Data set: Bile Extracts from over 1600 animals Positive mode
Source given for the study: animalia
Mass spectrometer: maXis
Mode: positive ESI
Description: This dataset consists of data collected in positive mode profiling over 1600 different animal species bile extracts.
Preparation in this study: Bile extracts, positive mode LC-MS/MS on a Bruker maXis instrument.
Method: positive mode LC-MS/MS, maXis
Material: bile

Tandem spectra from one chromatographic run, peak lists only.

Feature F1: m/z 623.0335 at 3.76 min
269.9326[5]; 287.9483[6]; 289.9399[7]; 311.9441[6]; 331.9539[11];
333.9492[6]; 351.9561[9]; 353.9523[7]; 393.9656[20]; 413.9758[17];
415.9718[15]; 455.9872[19]; 475.9936[24]; 477.9878[40]; 540.0053[100];
541.0091[13]; 558.0168[34]; 623.0306[97]

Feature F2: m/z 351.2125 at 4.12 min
100.9801[6]; 219.2097[5]; 245.1681[7]; 268.9533[5]; 306.1744[5];
322.8511[6]; 349.2001[13]; 351.2127[100]

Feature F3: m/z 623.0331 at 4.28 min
269.9370[6]; 287.9496[5]; 289.9425[8]; 329.9604[5]; 331.9526[13];
351.9572[10]; 353.9532[5]; 393.9676[23]; 413.9777[11]; 415.9714[11];
455.9904[20]; 457.9812[8]; 475.9944[24]; 477.9894[38]; 540.0079[100];
541.0096[14]; 558.0187[33]; 623.0314[83]

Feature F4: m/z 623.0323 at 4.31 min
245.9352[5]; 289.9469[7]; 331.9529[13]; 333.9460[5]; 351.9575[9];
353.9550[6]; 393.9693[24]; 413.9752[13]; 415.9684[14]; 455.9866[21];
457.9814[6]; 475.9917[22]; 477.9896[37]; 478.9933[6]; 540.0054[100];
541.0067[14]; 558.0148[28]; 623.0309[84]

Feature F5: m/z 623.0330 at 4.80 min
269.9369[5]; 289.9431[7]; 331.9529[12]; 333.9529[6]; 351.9605[11];
353.9591[6]; 391.9740[5]; 393.9659[20]; 413.9741[15]; 415.9731[19];
455.9850[22]; 457.9768[6]; 475.9956[20]; 477.9882[44]; 540.0067[100];
541.0123[8]; 558.0160[30]; 623.0337[96]

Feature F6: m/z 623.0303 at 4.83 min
289.9426[8]; 291.9384[6]; 311.9474[5]; 331.9573[10]; 351.9566[11];
393.9699[27]; 395.9658[6]; 413.9753[17]; 415.9693[13]; 455.9887[23];
457.9843[10]; 475.9958[19]; 477.9863[36]; 540.0048[100]; 541.0117[14];
558.0178[35]; 559.0171[5]; 623.0322[93]

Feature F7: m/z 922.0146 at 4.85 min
134.9949[13]; 169.1051[5]; 184.0733[9]; 504.7484[7]; 789.9822[5];
922.0176[100]

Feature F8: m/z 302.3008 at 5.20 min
102.0892[7]; 135.0069[4]; 253.2024[5]; 258.2828[9]; 284.2605[5];
284.2946[22]; 285.3019[5]; 302.3038[100]

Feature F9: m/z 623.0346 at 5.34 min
287.9475[9]; 289.9411[9]; 290.9265[5]; 291.9402[6]; 331.9477[12];
333.9479[6]; 351.9587[11]; 391.9753[6]; 393.9702[27]; 413.9753[21];
415.9693[15]; 455.9840[22]; 475.9881[21]; 477.9898[38]; 540.0022[97];
541.0082[12]; 558.0151[31]; 623.0333[100]

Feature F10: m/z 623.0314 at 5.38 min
287.9465[5]; 289.9432[8]; 311.9471[5]; 331.9514[11]; 351.9606[11];
353.9523[6]; 393.9696[21]; 413.9800[12]; 415.9698[14]; 455.9845[21];
457.9859[9]; 475.9915[28]; 477.9898[43]; 478.9789[6]; 540.0075[100];
541.0077[13]; 558.0189[32]; 623.0301[92]

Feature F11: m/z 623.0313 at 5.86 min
245.9381[6]; 287.9510[6]; 289.9399[10]; 290.9285[6]; 331.9510[16];
351.9564[10]; 393.9628[18]; 413.9752[17]; 415.9689[14]; 455.9843[21];
457.9899[5]; 475.9947[25]; 477.9900[32]; 478.9785[8]; 540.0026[92];
541.0143[10]; 558.0159[30]; 623.0334[100]

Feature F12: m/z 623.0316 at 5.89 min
245.9403[6]; 289.9350[8]; 331.9513[17]; 349.9588[6]; 351.9516[7];
393.9636[21]; 395.9605[7]; 413.9768[17]; 415.9675[16]; 455.9859[21];
457.9833[7]; 475.9920[21]; 477.9889[41]; 478.9878[6]; 540.0040[100];
541.0112[14]; 558.0195[35]; 623.0328[87]

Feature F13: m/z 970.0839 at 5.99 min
134.9991[8]; 169.0440[5]; 184.0661[10]; 348.9715[8]; 349.0562[100];
350.0344[7]; 350.0688[16]; 367.0019[6]; 367.0652[12]; 390.0844[5];
546.3525[5]; 641.4144[6]; 643.9982[32]; 811.9877[4]

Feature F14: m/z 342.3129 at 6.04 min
105.0307[9]; 105.0626[6]; 160.1032[5]; 163.0664[11]; 195.0291[5];
227.0884[5]; 239.1145[5]; 327.0775[7]; 331.1948[5]; 342.3115[100]

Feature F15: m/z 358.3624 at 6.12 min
102.0874[6]; 106.0629[3]; 106.0873[2]; 109.0996[2]; 314.3517[3];
322.3498[3]; 340.2416[3]; 340.2927[3]; 340.3496[13]; 341.3639[5];
358.3647[100]

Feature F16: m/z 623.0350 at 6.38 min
184.0694[6]; 204.9698[7]; 247.9373[5]; 292.9247[5]; 331.9564[12];
351.9572[10]; 393.9719[22]; 413.9775[16]; 415.9713[21]; 455.9897[21];
457.9867[6]; 475.9946[22]; 477.9868[34]; 478.9801[6]; 540.0035[99];
541.0123[13]; 558.0145[36]; 623.0305[100]

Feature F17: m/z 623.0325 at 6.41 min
184.0734[6]; 289.9432[7]; 290.9259[5]; 331.9514[16]; 333.9563[6];
351.9543[11]; 393.9705[24]; 413.9702[16]; 415.9724[15]; 455.9897[20];
457.9807[9]; 475.9962[21]; 477.9872[38]; 478.9931[7]; 540.0072[100];
541.0076[12]; 558.0154[30]; 623.0304[100]

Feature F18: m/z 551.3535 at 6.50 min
104.1025[13]; 124.9972[6]; 143.0061[5]; 184.0719[100]; 377.2466[4];
551.3527[52]

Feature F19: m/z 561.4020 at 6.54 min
173.1280[5]; 186.0859[6]; 194.0557[5]; 204.0004[6]; 222.0094[5];
461.2455[5]; 559.3080[5]; 561.4014[100]

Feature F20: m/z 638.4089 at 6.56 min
124.9968[6]; 184.0254[6]; 184.0726[100]; 185.0785[8]; 195.1704[6];
226.9517[6]; 378.2584[6]; 443.3549[6]

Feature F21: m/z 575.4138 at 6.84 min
105.0723[2]; 119.0834[4]; 136.0000[2]; 162.0415[2]; 278.8862[2];
295.3046[2]; 393.2134[3]; 395.3681[5]; 397.3468[17]; 398.3420[6];
575.4111[100]

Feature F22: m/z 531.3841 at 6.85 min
95.0887[2]; 134.9984[3]; 159.1170[2]; 169.0961[2]; 190.0991[2];
218.9293[2]; 349.1777[2]; 358.0227[2]; 531.3828[100]

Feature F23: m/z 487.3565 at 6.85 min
154.9538[2]; 159.1221[2]; 189.1605[2]; 301.1505[2]; 320.2163[2];
358.8974[2]; 487.3565[100]

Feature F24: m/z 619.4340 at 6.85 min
289.9418[12]; 309.9565[6]; 331.9515[15]; 351.9564[7]; 353.9508[8];
393.9640[22]; 413.9799[15]; 415.9729[10]; 416.9521[9]; 455.9886[27];
457.9835[12]; 475.9950[20]; 477.9920[48]; 478.9945[6]; 540.0061[100];
541.0121[11]; 558.0176[29]; 619.4380[32]

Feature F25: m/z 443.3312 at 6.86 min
119.0823[2]; 145.1016[2]; 173.0978[2]; 176.1529[2]; 189.1669[2];
216.0683[2]; 221.1323[2]; 225.0969[2]; 261.1126[2]; 261.1301[3];
281.3145[2]; 425.3144[3]; 443.3332[100]

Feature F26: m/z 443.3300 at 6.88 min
121.0617[2]; 134.9963[3]; 149.1277[2]; 217.0871[2]; 239.1452[2];
410.3506[3]; 443.3271[100]

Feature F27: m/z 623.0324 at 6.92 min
287.9480[12]; 289.9418[12]; 331.9510[19]; 351.9602[11]; 353.9540[10];
393.9703[32]; 395.9625[7]; 413.9777[21]; 415.9685[16]; 455.9851[20];
457.9842[13]; 475.9950[24]; 477.9910[44]; 540.0060[100]; 541.0066[11];
558.0170[37]; 559.0227[8]; 623.0338[87]

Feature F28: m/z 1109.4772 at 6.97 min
273.0264[54]; 274.0314[7]; 385.1516[100]; 386.1549[23]; 403.1604[4]

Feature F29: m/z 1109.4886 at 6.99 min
272.9541[9]; 273.0233[63]; 274.0273[14]; 314.0537[5]; 385.1497[100];
386.1102[5]; 386.1577[21]; 403.1272[5]

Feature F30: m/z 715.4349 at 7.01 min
184.0703[16]; 272.9662[5]; 273.0276[100]; 274.0316[11]; 291.0453[8];
314.0269[4]; 351.2315[5]; 353.1787[7]; 385.1438[26]; 386.1595[10];
403.1688[5]

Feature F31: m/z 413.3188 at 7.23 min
107.0849[11]; 109.0966[7]; 119.0810[7]; 173.1383[6]; 213.1663[8];
331.2115[7]; 380.3368[7]; 413.3196[100]

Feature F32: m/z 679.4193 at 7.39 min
114.0963[3]; 140.0579[3]; 184.0440[5]; 184.0696[21]; 197.1227[3];
200.9503[10]; 226.8944[3]; 311.2874[3]; 377.1826[3]; 621.9944[3];
677.4213[4]; 679.4139[100]

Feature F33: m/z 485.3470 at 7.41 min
110.0627[8]; 145.0940[8]; 173.0673[7]; 176.0701[7]; 184.0679[9];
228.2365[6]; 275.1048[100]; 276.1199[9]; 277.1024[8]; 284.2625[6];
396.1187[6]; 427.3334[20]; 465.2242[8]

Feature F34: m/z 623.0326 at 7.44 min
269.9303[7]; 289.9445[9]; 290.9269[7]; 331.9519[17]; 351.9622[14];
353.9544[8]; 373.9680[8]; 393.9703[22]; 413.9751[20]; 415.9726[14];
455.9888[24]; 475.9929[28]; 477.9878[38]; 539.9189[9]; 540.0031[100];
541.0054[8]; 558.0181[29]; 623.0306[94]

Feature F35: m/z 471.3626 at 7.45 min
95.0814[3]; 107.0829[3]; 200.9559[4]; 261.1354[3]; 469.3788[4];
471.3656[100]

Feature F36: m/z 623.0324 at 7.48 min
290.9284[7]; 291.9351[6]; 329.9614[6]; 331.9498[17]; 351.9578[8];
393.9725[27]; 413.9696[14]; 415.9676[14]; 455.9875[23]; 457.9889[7];
475.9914[24]; 477.9890[36]; 539.9065[8]; 540.0036[86]; 540.9935[13];
558.0188[38]; 559.0131[7]; 623.0304[100]

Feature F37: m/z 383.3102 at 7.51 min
163.1453[5]; 184.0719[25]; 245.1162[4]; 264.2679[9]; 265.2702[6];
331.2156[6]; 383.3082[100]

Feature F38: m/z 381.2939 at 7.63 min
105.0657[6]; 184.0699[100]; 185.0161[6]; 185.0750[8]; 236.2309[8];
264.2085[6]; 264.2677[45]; 265.2651[22]; 381.2927[8]

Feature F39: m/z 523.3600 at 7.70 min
184.0771[10]; 227.1369[4]; 313.2750[4]; 437.2726[4]; 521.1052[5];
521.3549[25]; 523.3591[100]

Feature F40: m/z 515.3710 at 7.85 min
135.0015[15]; 158.9575[6]; 187.1506[6]; 252.8346[5]; 256.2531[7];
257.2620[8]; 260.1300[6]; 283.2566[13]; 284.2713[5]; 285.2680[6];
385.1969[6]; 497.3756[5]; 512.4915[9]; 513.5026[9]; 515.3649[100]

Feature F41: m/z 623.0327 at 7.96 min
125.9884[8]; 269.9388[10]; 287.9505[7]; 289.9361[12]; 351.9597[14];
353.9557[10]; 393.9665[37]; 395.9571[12]; 413.9758[19]; 415.9691[17];
455.9878[28]; 457.9727[14]; 475.9989[21]; 477.9898[38]; 540.0066[100];
541.0098[13]; 558.0123[32]; 623.0333[89]

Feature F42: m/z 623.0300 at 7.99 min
287.9525[10]; 331.9568[11]; 351.9619[10]; 393.9729[23]; 395.9663[8];
413.9765[14]; 415.9595[12]; 415.9786[11]; 455.9816[21]; 475.9897[23];
477.9863[43]; 478.9990[8]; 539.9039[9]; 540.0052[95]; 540.9886[9];
558.0237[33]; 621.4296[9]; 623.0319[100]

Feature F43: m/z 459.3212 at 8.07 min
191.0332[2]; 341.2978[2]; 443.2475[3]; 457.3158[3]; 459.3203[100]

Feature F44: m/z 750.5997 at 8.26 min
301.1394[14]; 413.2625[100]; 414.2662[24]

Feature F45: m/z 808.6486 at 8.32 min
146.9793[8]; 184.0705[100]; 200.9490[5]; 413.2668[16]; 414.2644[10];
624.5649[6]; 626.5836[4]

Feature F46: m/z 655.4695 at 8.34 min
135.0041[6]; 158.9588[5]; 216.9350[5]; 244.9693[8]; 277.1905[4];
321.2353[39]; 322.2146[5]; 322.2439[10]; 323.2421[4]; 389.1463[4];
601.4874[11]; 619.2743[4]; 619.3243[5]; 619.4875[100]; 620.4848[33];
621.4946[12]; 653.4261[5]; 655.4675[13]

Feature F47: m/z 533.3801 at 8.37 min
124.1256[6]; 134.9848[10]; 154.1343[5]; 184.8876[5]; 200.9495[7];
249.1096[12]; 264.1383[5]; 340.3629[6]; 467.3493[5]; 491.3378[5];
530.5573[8]; 531.3777[5]; 533.3764[100]

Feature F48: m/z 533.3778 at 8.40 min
106.9482[3]; 134.9979[6]; 192.9160[5]; 200.9511[11]; 216.9288[3];
223.1815[3]; 401.2873[4]; 531.3620[3]; 533.3786[100]

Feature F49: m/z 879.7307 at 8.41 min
200.9532[5]; 336.9267[4]; 451.3520[100]; 452.3544[36]; 453.3571[5];
469.3648[31]; 470.3740[8]; 492.3756[11]

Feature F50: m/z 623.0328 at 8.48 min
226.9508[14]; 289.9386[14]; 291.9362[11]; 331.9424[15]; 351.9636[12];
393.9663[23]; 413.9802[12]; 415.9695[14]; 455.9806[18]; 475.9914[16];
477.9938[60]; 540.0039[99]; 541.0098[17]; 558.0215[31]; 620.4641[12];
621.4243[20]; 621.4637[14]; 623.0319[100]

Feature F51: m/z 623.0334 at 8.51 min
216.9270[11]; 268.2976[13]; 289.9382[13]; 329.9599[11]; 331.9294[9];
331.9532[13]; 340.3553[8]; 393.9612[18]; 413.9712[20]; 415.9834[10];
455.9907[26]; 475.9899[33]; 477.9887[32]; 540.0005[89]; 558.0067[28];
620.4875[11]; 621.4519[12]; 623.0351[100]

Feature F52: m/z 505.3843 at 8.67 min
107.9670[4]; 184.8884[8]; 216.9291[4]; 249.1514[6]; 252.8466[5];
252.8731[10]; 371.2833[6]; 467.3509[5]; 503.3770[5]; 505.3865[100]

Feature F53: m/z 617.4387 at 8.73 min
200.9547[6]; 216.9209[5]; 226.9416[6]; 233.0653[4]; 270.8895[4];
284.8069[4]; 294.9427[5]; 331.1515[8]; 333.1647[25]; 334.1817[7];
388.9479[4]; 393.9554[5]; 540.0072[11]; 561.5587[5]; 614.4383[5];
615.3382[4]; 615.4271[13]; 617.4336[100]

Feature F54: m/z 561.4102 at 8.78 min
128.9542[3]; 135.0027[4]; 158.9611[4]; 162.0434[4]; 185.8902[6];
200.9482[7]; 218.9210[5]; 226.9460[5]; 270.9688[3]; 277.1427[3];
339.1981[3]; 559.1411[3]; 559.3341[3]; 559.3835[10]; 559.5414[5];
561.4129[100]

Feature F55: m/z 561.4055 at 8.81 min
109.0980[3]; 135.0051[2]; 158.9583[5]; 182.8955[3]; 200.9511[3];
209.0990[3]; 233.1159[3]; 249.1002[5]; 275.1258[6]; 429.3097[5];
429.3392[7]; 468.3495[2]; 559.3917[2]; 559.5198[7]; 559.5521[9];
561.4087[100]

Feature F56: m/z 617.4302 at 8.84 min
168.0066[7]; 176.0526[7]; 216.9127[10]; 226.9430[9]; 231.0585[7];
268.2986[9]; 297.9431[6]; 313.1740[12]; 317.1719[9]; 331.1437[9];
333.1561[7]; 429.3353[11]; 540.0055[16]; 561.5623[6]; 615.3760[11];
615.4105[23]; 615.5158[7]; 617.4382[100]

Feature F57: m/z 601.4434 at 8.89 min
200.9507[5]; 315.1527[11]; 317.1711[100]; 318.1747[24]; 319.1770[5];
599.4257[8]; 601.4406[20]

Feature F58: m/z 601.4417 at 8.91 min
315.1460[8]; 317.1691[100]; 318.1720[13]; 601.4462[14]

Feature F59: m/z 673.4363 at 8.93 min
175.1406[13]; 179.1505[12]; 200.9500[61]; 245.2238[29]; 263.2306[23];
264.2347[11]; 281.2327[13]; 299.2635[17]; 321.2350[100]; 322.2400[26];
579.4909[12]; 601.4777[96]; 602.4853[48]; 615.4523[16]; 637.4512[23];
638.4758[17]; 640.4536[12]; 673.4292[26]

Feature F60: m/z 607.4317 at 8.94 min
158.9585[6]; 195.0367[5]; 197.0755[8]; 198.0735[4]; 200.9481[72];
201.9372[4]; 226.9491[5]; 251.2447[5]; 270.9828[4]; 275.0937[5];
319.1890[5]; 322.8264[4]; 325.1399[6]; 336.9292[6]; 604.4179[5];
604.4749[6]; 605.4280[16]; 607.4335[100]
